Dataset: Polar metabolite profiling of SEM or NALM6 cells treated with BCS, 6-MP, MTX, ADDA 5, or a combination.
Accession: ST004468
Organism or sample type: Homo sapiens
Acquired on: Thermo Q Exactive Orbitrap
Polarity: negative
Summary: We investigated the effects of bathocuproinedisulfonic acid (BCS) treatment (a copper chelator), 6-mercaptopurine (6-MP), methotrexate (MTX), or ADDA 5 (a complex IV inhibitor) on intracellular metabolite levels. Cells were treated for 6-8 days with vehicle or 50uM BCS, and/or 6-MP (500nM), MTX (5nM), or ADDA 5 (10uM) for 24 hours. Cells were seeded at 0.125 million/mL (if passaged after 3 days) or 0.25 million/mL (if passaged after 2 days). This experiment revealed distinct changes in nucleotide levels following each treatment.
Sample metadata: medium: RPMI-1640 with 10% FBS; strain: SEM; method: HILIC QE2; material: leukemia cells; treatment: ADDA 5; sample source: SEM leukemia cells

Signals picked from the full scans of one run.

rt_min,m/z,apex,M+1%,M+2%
6.79,323.062,2.6e5,-,-
6.79,295.885,2.4e5,-,-
6.79,87.885,2.3e5,-,-
6.79,163.064,2.3e5,-,-
6.79,395.166,2.2e5,-,-
6.79,294.994,2.1e5,-,-
6.79,364.062,2.1e5,-,-
6.79,232.008,2.1e5,-,-
6.79,118.043,2.1e5,-,-
6.79,248.002,2.1e5,-,-
6.79,189.079,2.0e5,-,-
6.84,350.976,3.5e6,13,-
6.84,275.979,9.3e5,-,-
6.84,273.977,9.2e5,-,-
6.84,303.975,6.8e5,-,-
6.84,230.990,5.3e5,-,-
6.84,231.983,3.8e5,-,-
6.84,257.996,3.1e5,-,-
6.84,257.993,3.0e5,-,-
6.84,125.037,2.7e5,-,-
6.87,555.021,3.5e6,22,5
6.87,260.993,3.4e6,14,9
6.87,246.023,2.6e6,10,-
6.87,351.012,2.4e6,17,9
6.87,409.043,2.1e6,19,-
6.87,586.993,1.8e6,20,9
6.87,367.007,1.6e6,14,10
6.87,390.037,1.5e6,-,-
6.87,233.031,1.4e6,11,-
6.87,380.986,1.3e6,11,-
6.87,537.009,1.2e6,19,-
6.87,87.009,1.1e6,-,-
6.87,426.938,1.0e6,-,-
6.87,379.978,1.0e6,-,-
6.87,261.010,9.0e5,-,-
6.87,436.046,8.7e5,17,-
6.87,382.966,8.7e5,-,-
6.87,316.040,8.4e5,15,-
6.87,190.037,8.3e5,-,-
6.87,154.016,8.1e5,-,-
6.87,85.029,7.4e5,-,-
6.87,255.233,5.9e5,30,-
6.87,394.758,5.7e5,-,-
6.87,209.031,5.6e5,-,-
6.87,151.982,5.4e5,-,-
6.87,383.046,5.4e5,-,-
6.87,408.047,5.1e5,-,-
6.87,152.037,5.1e5,-,-
6.87,192.024,5.0e5,-,-
6.87,83.014,4.9e5,-,-
6.87,226.997,4.7e5,-,-
6.87,102.020,4.6e5,-,-
6.87,286.920,4.5e5,-,-
6.87,373.022,4.5e5,-,-
6.87,366.987,4.4e5,29,-
6.87,127.005,4.2e5,-,-
6.87,289.037,4.1e5,-,-
6.87,594.980,4.1e5,-,-
6.87,408.059,4.1e5,-,-
6.87,416.947,4.0e5,-,-
6.87,71.014,3.9e5,-,-
6.87,553.004,3.7e5,-,-
6.87,130.024,3.5e5,-,-
6.87,233.016,3.5e5,-,-
6.87,458.902,3.4e5,-,-
6.87,295.885,3.4e5,-,-
6.87,378.970,3.4e5,-,-
6.87,165.998,3.3e5,-,-
6.87,593.978,3.2e5,-,-
6.87,390.049,3.2e5,-,-
6.87,398.956,3.2e5,-,-
6.87,323.062,3.2e5,-,-
6.87,229.977,3.2e5,-,-
6.87,174.013,3.1e5,-,-
6.87,178.993,2.9e5,-,-
6.87,220.008,2.7e5,-,-
6.87,443.095,2.7e5,-,-
6.87,140.037,2.6e5,-,-
6.87,364.062,2.6e5,-,-
6.87,151.995,2.5e5,-,-
6.87,413.084,2.5e5,-,-
6.87,288.034,2.4e5,-,-
6.87,161.037,2.4e5,-,-
6.87,170.011,2.4e5,-,-
6.87,242.176,2.3e5,-,-
6.87,232.008,2.3e5,-,-
6.87,168.014,2.3e5,-,-
6.87,115.005,2.3e5,-,-
6.87,294.993,2.3e5,-,-
6.87,319.003,2.2e5,-,-
6.87,460.901,2.2e5,-,-
6.87,130.016,2.2e5,-,-
6.87,288.918,2.1e5,-,-
6.87,384.975,2.1e5,-,-
6.87,244.007,2.1e5,-,-
6.87,276.072,2.1e5,-,-
6.87,148.995,2.0e5,-,-
6.87,366.971,2.0e5,-,-
6.87,248.003,2.0e5,-,-
6.87,96.009,2.0e5,-,-
